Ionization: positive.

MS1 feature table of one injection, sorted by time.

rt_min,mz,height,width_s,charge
15.02,355.350,4.3e1,4,-
15.02,540.554,3.2e1,6,-
15.02,599.423,2.0e1,3,-
15.02,530.487,1.6e1,4,-
15.03,113.017,8.5e1,11,-
15.03,115.967,5.8e1,10,-
15.03,376.329,5.6e1,6,-
15.03,548.526,3.4e1,9,-
15.03,608.616,2.9e1,6,-
15.03,110.022,2.4e1,9,-
15.03,547.497,2.3e1,3,-
15.03,113.968,2.1e1,8,-
15.03,523.494,1.6e1,5,-
15.03,688.676,1.6e1,7,-
15.04,302.981,8.9e1,6,-
15.04,337.322,4.1e1,3,-
15.04,453.792,3.4e1,7,-
15.04,509.290,2.0e1,4,-
15.04,284.917,4.1e1,14,-
15.04,482.474,2.9e1,5,-
15.04,241.892,2.5e1,10,-
15.04,624.662,2.2e1,4,-
15.04,319.302,2.1e1,5,-
15.05,542.213,5.8e1,3,-
15.05,142.991,3.9e1,5,-
15.05,496.489,3.9e1,3,-
15.05,641.137,3.7e1,6,-
15.05,552.554,3.7e1,11,-
15.05,594.601,3.5e1,6,-
15.05,534.512,3.4e1,11,-
15.05,618.608,3.1e1,9,-
15.05,484.497,2.7e1,9,-
15.05,607.604,2.1e1,4,-
15.06,282.283,7.1e1,4,-
15.06,144.988,4.8e1,7,-
15.06,223.991,3.9e1,9,-
15.06,145.961,3.9e1,5,-
15.06,566.563,3.8e1,4,1
15.06,508.496,3.3e1,7,-
15.06,576.552,2.6e1,10,-
15.06,639.148,2.6e1,4,-
15.06,156.992,1.8e1,4,-
15.07,543.210,7.9e1,8,1
15.07,554.571,2.8e1,3,-
15.07,565.557,2.4e1,4,-
15.07,633.622,2.2e1,8,-
15.07,586.537,1.7e1,4,-
15.08,621.274,8.3e1,3,-
15.09,622.634,4.5e1,10,-
15.09,510.505,3.8e1,17,-
15.09,101.012,3.2e1,10,-
15.09,453.798,3.1e1,5,-
15.09,538.208,2.3e1,4,-
15.09,735.475,7.8e1,6,1
15.09,138.980,3.5e1,15,-
15.09,590.574,3.4e1,12,-
15.09,606.606,3.1e1,11,-
15.09,644.618,2.7e1,5,-
15.09,588.543,2.6e1,3,-
15.09,540.199,2.3e1,4,-
15.09,563.537,2.2e1,4,-
15.09,156.997,2.0e1,4,-
15.09,577.572,1.9e1,9,-
15.09,492.451,1.7e1,4,-
15.10,146.982,3.3e1,9,-
15.10,579.566,2.2e1,4,-
15.10,117.959,2.1e1,6,-
15.10,357.292,1.6e1,3,-
15.11,291.272,5.8e1,4,-
15.11,186.983,5.5e1,15,-
15.11,562.544,4.2e1,9,-
15.11,969.566,3.9e1,6,-
15.11,641.145,3.8e1,14,-
15.11,498.517,2.9e1,8,-
15.11,530.339,2.7e1,5,-
15.11,518.487,2.0e1,4,-
15.12,449.271,7.2e1,8,-
15.12,539.216,6.1e1,6,-
15.12,245.888,4.7e1,6,-
15.12,304.982,3.8e1,8,-
15.12,715.208,2.4e1,14,-
15.12,553.549,2.0e1,3,-
15.13,115.967,6.7e1,5,-
15.13,144.983,5.8e1,5,-
15.13,165.994,4.4e1,38,-
15.13,508.485,3.9e1,6,-
15.13,117.963,3.3e1,15,-
15.13,110.021,2.7e1,16,-
15.13,482.482,2.4e1,3,-
15.13,643.147,2.1e1,2,-
15.13,167.994,1.9e1,5,-
15.13,591.579,1.8e1,7,-
15.14,991.559,4.7e1,6,-
15.14,620.623,4.1e1,9,-
15.14,523.255,3.4e1,6,-
15.14,494.484,2.8e1,6,3
15.14,630.596,2.7e1,10,-
15.14,520.495,2.4e1,4,-
15.14,103.959,1.8e1,12,-
15.15,662.674,3.3e1,4,-
15.15,616.585,3.2e1,14,-
15.15,1025.495,2.9e1,7,1
15.15,140.965,1.8e1,4,-
15.15,564.555,4.6e1,10,-
15.15,245.883,4.3e1,5,-
15.15,636.650,3.1e1,8,-
15.15,532.494,3.0e1,8,-
15.15,545.212,2.1e1,6,-
15.16,522.503,4.6e1,5,-
15.16,969.581,4.2e1,4,-
15.16,453.794,3.8e1,12,-
15.16,683.153,1.9e1,4,-
15.16,619.601,1.9e1,17,-
15.17,494.474,3.0e1,10,-
15.17,468.457,3.0e1,4,-
15.17,468.293,2.6e1,5,-
15.17,658.626,2.2e1,5,-
15.17,575.542,2.1e1,12,-
15.17,137.970,1.6e1,5,-
15.18,284.915,4.4e1,3,-
15.18,338.343,2.6e1,7,-
15.18,621.613,2.4e1,3,-
15.18,674.667,2.2e1,5,-
15.18,992.552,2.0e1,8,-
15.19,540.549,3.7e1,6,-
15.19,664.680,3.6e1,3,-
15.19,582.233,3.5e1,7,-
15.19,520.487,3.2e1,3,-
15.19,506.479,3.0e1,9,-
15.19,631.618,2.0e1,4,-
15.19,567.575,2.0e1,5,-
15.19,156.992,1.9e1,4,-
15.20,182.968,6.8e1,13,-
15.20,588.548,3.0e1,5,-
15.20,551.543,2.8e1,6,-
15.20,670.635,1.8e1,12,-
15.20,637.665,1.7e1,8,-
15.20,871.487,1.6e1,7,-
15.20,547.524,1.6e1,3,-
15.20,581.208,1.6e1,4,-
15.20,592.584,4.2e1,13,-
15.20,602.569,3.4e1,8,-
15.20,687.156,3.1e1,6,-
15.20,633.426,2.5e1,5,-
15.20,544.220,2.3e1,4,-
15.20,614.552,2.3e1,3,-
15.20,545.203,1.8e1,3,-
15.20,927.257,1.7e1,6,-
15.21,449.270,5.4e1,9,-
15.21,101.510,5.2e1,34,-
15.21,566.573,4.6e1,8,-
15.21,602.580,3.0e1,6,-
15.21,311.263,1.8e1,6,-
15.22,138.982,4.1e1,25,-
15.22,496.493,3.3e1,14,-
15.22,482.478,2.9e1,3,-
15.22,114.018,2.8e1,30,-
15.22,686.664,1.9e1,4,-
15.22,702.703,1.7e1,10,-
15.22,639.164,1.7e1,6,-
15.23,648.646,3.1e1,6,-
15.23,113.969,2.0e1,4,-
15.23,291.620,1.8e1,3,-
15.24,144.988,5.3e1,8,-
15.24,578.575,4.8e1,12,-
15.24,564.562,4.5e1,10,-
15.24,101.012,4.0e1,33,-
15.24,623.629,2.5e1,5,-
15.24,662.669,2.4e1,3,-
15.24,541.562,2.2e1,8,-
15.24,450.271,2.0e1,5,-
15.24,544.504,2.0e1,5,-
15.25,100.014,6.8e1,45,-
15.25,620.612,4.7e1,8,-
15.25,577.559,2.7e1,4,-
15.25,643.145,1.9e1,6,-
15.26,314.281,8.3e1,5,-
15.26,145.960,5.4e1,32,-
15.26,649.638,2.3e1,8,-
15.26,115.968,6.1e1,17,-
15.26,632.618,4.0e1,6,-
15.26,525.534,2.6e1,7,-
15.26,672.658,2.5e1,6,-
15.26,642.594,2.4e1,3,-
15.26,544.216,2.1e1,7,-
15.26,611.643,1.9e1,11,-
15.26,603.584,1.6e1,3,-
15.26,424.375,1.6e1,5,-
15.27,308.298,3.3e1,5,-
15.27,605.591,2.0e1,4,-
15.27,589.560,1.9e1,5,-
15.28,548.518,4.1e1,6,-
15.28,563.541,3.2e1,5,-
15.28,525.521,2.8e1,8,-
15.28,523.513,2.5e1,10,-
15.28,617.591,2.3e1,6,-
15.29,245.889,4.8e1,3,-
15.29,565.550,2.5e1,6,-
15.29,113.967,2.3e1,3,-
15.29,468.286,1.9e1,5,-
15.29,239.239,1.7e1,5,-
15.29,706.711,1.6e1,5,-
15.30,554.572,4.7e1,3,-
15.30,506.488,2.6e1,6,-
15.30,286.916,2.5e1,5,-
15.30,623.649,2.2e1,9,-
15.31,604.589,5.2e1,13,-
15.31,606.600,3.9e1,6,-
15.31,539.200,3.3e1,5,-
15.31,595.593,3.1e1,4,-
15.31,621.635,2.6e1,5,-
15.31,600.554,2.4e1,3,-
15.31,529.271,2.0e1,5,-
15.31,548.529,6.5e1,17,-
15.31,552.556,5.3e1,10,-
15.31,580.588,4.7e1,7,-
15.31,648.648,3.7e1,4,-
15.31,302.980,3.6e1,5,-
15.31,568.585,3.5e1,5,-
15.31,542.216,3.3e1,5,-
15.31,372.113,3.3e1,3,-
15.31,338.352,3.0e1,7,-
15.32,144.985,6.0e1,13,-
15.32,583.220,3.4e1,4,-
15.32,568.203,3.3e1,4,-
15.32,142.996,3.0e1,4,-
15.32,537.528,2.5e1,9,-
15.32,649.202,2.3e1,3,-
15.32,561.523,2.0e1,5,-
15.32,156.992,1.8e1,4,-
15.33,182.969,6.3e1,6,-
15.33,314.285,5.5e1,3,-
15.34,554.584,3.6e1,3,-
15.34,494.482,3.4e1,9,-
15.34,535.514,2.6e1,14,-
15.34,117.965,2.2e1,3,-
15.34,702.693,1.9e1,7,-
15.35,485.296,5.5e1,4,-
15.35,270.287,4.9e1,3,-
15.35,186.982,4.7e1,5,-
15.35,245.884,4.1e1,6,-
15.35,591.563,2.8e1,5,-
15.35,649.653,2.5e1,6,-
15.35,100.963,1.9e1,4,-
15.35,504.470,1.7e1,3,-
15.36,617.432,4.4e1,3,-
15.36,630.598,3.7e1,11,-
15.36,100.959,2.9e1,7,-
15.36,509.497,2.9e1,3,-
15.36,481.329,2.6e1,5,-
15.36,626.652,2.2e1,5,-
15.37,606.608,6.0e1,3,-
15.37,534.510,4.5e1,15,-
15.37,543.207,3.4e1,4,-
15.37,664.675,3.2e1,10,1
15.37,567.568,2.6e1,5,-
15.37,603.588,1.9e1,5,-
15.37,513.538,1.8e1,5,-
15.37,500.525,1.6e1,7,-
15.37,186.987,5.5e1,8,-
15.37,223.997,4.4e1,5,-
15.37,142.991,3.8e1,13,-
15.37,642.613,2.9e1,4,-
15.37,146.988,2.4e1,4,-
15.37,241.895,1.9e1,7,-
15.37,716.227,1.6e1,5,-
15.38,508.494,4.5e1,31,-
15.38,568.591,3.8e1,5,-
15.38,525.533,2.8e1,6,-
15.38,657.630,1.7e1,7,-
15.38,704.707,1.6e1,3,-
15.39,498.508,4.1e1,6,-
15.39,632.626,3.6e1,4,-
15.39,546.498,3.2e1,5,-
15.39,539.210,2.1e1,3,-
15.39,313.918,1.8e1,4,-
15.39,527.553,1.6e1,4,-
15.40,560.526,4.6e1,3,-
15.40,565.558,3.6e1,14,-
15.40,537.515,3.5e1,4,-
15.40,551.541,3.3e1,9,-
15.40,621.625,3.2e1,7,-
15.40,117.963,2.1e1,4,-
15.40,466.448,1.6e1,5,-
15.41,558.514,2.8e1,4,-
15.41,617.598,2.6e1,9,-
15.41,453.796,2.4e1,5,-
15.41,110.019,2.3e1,10,-
15.41,715.206,2.0e1,8,-
15.42,594.601,5.4e1,11,-
15.42,616.595,3.4e1,4,-
15.42,142.995,3.4e1,4,-
15.42,579.571,3.2e1,5,-
15.42,182.196,2.3e1,5,-
15.42,136.022,1.9e1,5,-
15.42,336.330,1.7e1,6,-
15.42,481.334,1.6e1,3,-
15.42,457.357,1.6e1,4,-
15.42,568.578,4.2e1,5,-
15.42,634.630,3.7e1,7,1
15.42,582.605,3.5e1,4,-
15.42,583.593,2.0e1,3,-
15.42,668.618,1.9e1,3,-
15.43,566.578,6.7e1,16,-
15.43,666.683,2.8e1,4,-
15.44,592.586,5.8e1,17,1
15.44,554.568,5.3e1,4,-
15.44,138.979,3.3e1,5,-
15.44,595.607,3.0e1,9,-
15.44,637.654,3.0e1,7,-
15.44,544.486,2.0e1,7,-
15.44,478.457,1.8e1,6,-
15.45,538.544,6.2e1,17,1
15.45,652.677,2.7e1,7,-
15.46,552.551,6.7e1,5,-
15.46,524.518,5.9e1,6,-
15.46,578.568,5.6e1,9,-
15.46,541.217,4.4e1,9,-
15.46,467.284,3.6e1,6,-
15.46,655.616,1.8e1,5,-
15.47,144.987,6.2e1,14,-
15.47,115.969,4.6e1,4,-
15.47,520.497,4.2e1,16,-
15.47,314.280,3.1e1,5,-
15.47,577.565,3.0e1,4,-
15.47,649.659,2.2e1,5,-
15.47,256.922,1.9e1,5,-
15.48,594.613,5.5e1,5,-
15.48,638.653,4.0e1,6,-
15.48,610.621,3.9e1,6,-
15.48,664.680,3.6e1,3,-
15.48,567.571,3.0e1,5,-
15.48,537.531,2.7e1,5,-
15.48,645.612,2.1e1,6,-
15.48,286.913,2.0e1,6,-
15.48,659.653,1.9e1,5,-
15.48,509.504,1.8e1,4,-
15.48,601.568,1.6e1,6,-
15.48,528.556,1.6e1,4,-
15.48,652.662,3.9e1,5,-
15.48,547.507,2.9e1,10,-
15.48,182.193,2.1e1,7,-
15.49,616.581,5.2e1,4,-
15.49,631.603,2.7e1,3,-
15.49,525.521,2.3e1,5,-
15.49,647.639,2.3e1,7,-
15.49,528.546,2.0e1,5,-
15.50,182.967,6.4e1,3,-
15.50,526.541,4.8e1,11,-
15.50,512.531,3.7e1,6,-
15.50,593.601,3.4e1,8,-
15.50,603.579,2.6e1,3,-
15.50,656.619,2.2e1,6,-
15.51,622.640,5.8e1,5,-
15.51,548.524,5.1e1,6,-
15.51,357.265,1.9e1,3,-
15.51,117.963,1.7e1,3,-
15.52,334.318,7.6e1,5,-
15.52,524.529,6.7e1,9,-
15.52,590.574,5.7e1,9,1
15.52,245.886,4.7e1,10,-
15.52,575.529,3.5e1,4,-
15.52,551.547,3.3e1,7,-
15.52,651.669,3.1e1,7,-
15.52,686.673,2.6e1,5,-
15.52,535.511,2.5e1,4,-
15.52,640.577,1.9e1,6,-
15.53,441.329,5.0e1,2,-
15.53,560.531,4.1e1,22,-
15.53,614.573,3.4e1,4,-
15.53,531.471,1.6e1,4,-
15.53,540.563,5.7e1,7,-
15.53,606.606,5.6e1,12,-
15.53,596.614,4.3e1,12,1
15.53,563.545,3.3e1,7,-
15.53,453.789,2.6e1,8,-
15.53,533.492,2.2e1,3,-
15.53,715.214,1.9e1,6,-
15.53,627.569,1.7e1,6,-
15.53,719.708,1.7e1,5,-
15.54,636.648,6.2e1,6,-
15.54,632.620,4.3e1,10,-
15.54,644.608,3.3e1,5,-
15.54,443.350,1.8e1,5,-
15.55,564.557,7.3e1,18,-
15.55,562.548,5.6e1,6,-
15.55,579.576,3.9e1,8,-
15.55,586.556,2.8e1,10,-
15.55,688.673,2.6e1,7,-
15.55,584.607,2.1e1,4,-
15.56,650.673,4.3e1,7,-
15.56,142.995,3.7e1,6,-
15.56,506.478,3.4e1,3,-
15.56,531.291,2.9e1,3,-
15.56,601.558,1.8e1,3,-
15.57,522.515,5.6e1,25,-
15.57,618.606,5.2e1,14,-
15.57,115.968,4.6e1,10,-
15.57,650.659,4.2e1,15,-
15.57,223.993,3.7e1,8,-
